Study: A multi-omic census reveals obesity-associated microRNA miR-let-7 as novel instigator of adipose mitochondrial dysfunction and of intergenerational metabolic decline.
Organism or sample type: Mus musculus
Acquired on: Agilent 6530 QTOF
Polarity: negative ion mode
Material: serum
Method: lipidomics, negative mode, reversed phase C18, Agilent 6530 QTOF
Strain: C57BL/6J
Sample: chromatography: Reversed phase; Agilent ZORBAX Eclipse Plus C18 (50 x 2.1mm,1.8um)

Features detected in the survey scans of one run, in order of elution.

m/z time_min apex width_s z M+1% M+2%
101.020 1.00 1.8e3 15 - - -
900.341 1.00 1.5e3 8 - - -
506.269 1.00 1.4e3 7 - - -
565.331 1.00 1.4e3 10 - - -
1080.006 1.00 1.3e3 5 - - -
598.347 1.00 1.3e3 7 - - -
314.982 1.00 1.2e3 5 - - -
231.051 1.00 1.1e3 6 - - -
218.932 1.01 3.4e3 37 - - -
172.031 1.01 3.3e3 16 - - -
276.992 1.01 2.5e3 10 - - -
563.329 1.01 2.5e3 7 - - -
766.356 1.01 2.1e3 10 1 35 -
733.464 1.01 1.8e3 8 - - -
223.141 1.01 1.6e3 6 - - -
235.169 1.01 2.9e3 5 - - -
237.150 1.01 2.8e3 6 - - -
221.022 1.01 2.6e3 14 - - -
181.009 1.01 2.0e3 15 - - -
676.418 1.01 1.9e3 3 - - -
374.992 1.01 1.7e3 11 - - -
647.347 1.01 1.4e3 6 1 51 -
359.187 1.01 1.1e3 6 - - -
213.084 1.01 1.1e3 9 - - -
817.202 1.01 1.1e3 8 - - -
505.273 1.02 3.3e3 7 - - -
303.157 1.02 2.3e3 7 - - -
599.355 1.02 1.7e3 8 - - -
209.154 1.02 1.5e3 6 - - -
459.256 1.02 1.4e3 7 - - -
161.045 1.02 1.2e3 8 - - -
185.045 1.02 1.1e3 3 - - -
568.329 1.03 3.2e3 11 1 48 -
475.217 1.03 2.6e3 15 - - -
451.268 1.03 1.6e3 7 1 47 -
763.476 1.03 1.3e3 7 - - -
239.069 1.03 1.2e3 8 - - -
380.244 1.03 1.2e3 3 - - -
533.289 1.03 1.1e3 4 - - -
818.464 1.04 1.1e3 7 - - -
